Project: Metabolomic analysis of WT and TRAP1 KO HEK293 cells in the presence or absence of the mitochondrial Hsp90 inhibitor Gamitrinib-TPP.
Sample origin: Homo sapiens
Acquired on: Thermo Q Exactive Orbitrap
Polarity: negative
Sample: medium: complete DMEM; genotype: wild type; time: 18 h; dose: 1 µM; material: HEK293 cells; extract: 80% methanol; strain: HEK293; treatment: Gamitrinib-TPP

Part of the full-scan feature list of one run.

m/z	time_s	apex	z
112.986	795	7.8e5	-
308.099	798	3.2e6	1
406.076	798	1.8e6	1
133.014	801	2.5e7	-
127.015	801	9.5e5	-
230.991	801	4.2e5	1
96.970	802	1.6e7	-
141.017	802	4.1e6	-
133.014	804	2.8e7	1
141.017	806	4.4e6	-
115.004	806	1.3e6	1
168.991	807	1.0e6	1
236.988	810	3.8e5	-
394.846	811	3.9e5	1
565.051	813	4.6e6	1
78.959	815	1.1e6	-
263.476	816	4.1e6	2
293.486	816	2.3e6	2
426.023	816	1.4e6	1
259.023	816	8.3e5	1
264.474	816	5.4e5	-
505.989	817	8.6e6	1
587.982	817	1.3e6	1
217.003	817	5.2e5	1
312.464	817	4.5e5	2
311.470	817	4.1e5	2
252.491	817	3.4e5	2
236.903	819	5.3e5	-
254.914	820	4.1e6	-
155.002	821	4.0e6	-
314.880	821	2.0e6	-
374.847	821	4.4e5	1
402.995	825	2.2e6	1
137.941	827	3.3e5	-
135.945	829	8.7e5	-
89.025	830	3.5e6	-
175.036	833	5.0e6	1
141.017	833	4.3e6	-
132.030	833	1.9e6	1
166.994	833	1.1e6	-
152.986	835	5.6e5	-
174.947	838	5.4e6	-
252.925	839	3.0e6	-
234.914	839	1.4e6	-
330.902	839	1.1e6	1
312.891	839	9.6e5	-
348.912	839	4.4e5	1
96.970	841	6.2e6	-
272.000	841	1.2e6	1
402.011	842	3.3e5	1
611.151	846	3.2e6	1
305.069	846	2.4e6	2
246.062	846	1.7e6	1
146.046	848	4.3e5	-
262.963	850	1.1e6	-
340.941	850	5.5e5	1
184.986	851	8.2e6	1
141.017	851	4.3e6	-
166.994	851	1.1e6	-
288.960	851	3.7e5	-
393.073	852	3.7e5	1
154.975	852	3.3e5	-
226.942	854	8.2e5	-
236.024	855	3.4e5	-
440.133	856	4.1e5	1
89.025	858	3.5e6	-
195.008	859	1.7e6	1
489.077	860	4.9e5	1
275.089	862	4.2e5	1
303.084	863	9.4e6	1
155.002	863	4.0e6	-
401.061	863	1.9e6	1
461.028	863	3.6e5	1
443.017	863	3.2e5	1
285.073	864	1.5e6	1
141.017	869	4.6e6	-
261.073	869	3.4e6	1
96.960	871	1.5e6	-
168.981	871	6.8e5	1
247.057	873	9.9e5	1
401.051	875	3.4e5	1
88.988	876	1.3e6	1
96.970	877	3.9e6	-
89.025	877	3.5e6	-
96.960	879	7.9e6	-
216.919	881	3.7e5	-
166.975	883	3.4e6	1
264.943	883	2.6e6	1
244.953	883	1.2e6	-
252.915	883	1.0e6	-
216.910	883	5.1e5	-
98.956	883	4.5e5	-
176.927	883	3.3e5	-
96.960	884	9.6e6	-
194.928	884	5.1e6	-
174.938	884	3.0e6	-
270.926	884	2.0e6	-
166.994	884	1.1e6	-
78.959	884	8.5e5	-
196.923	884	4.7e5	-
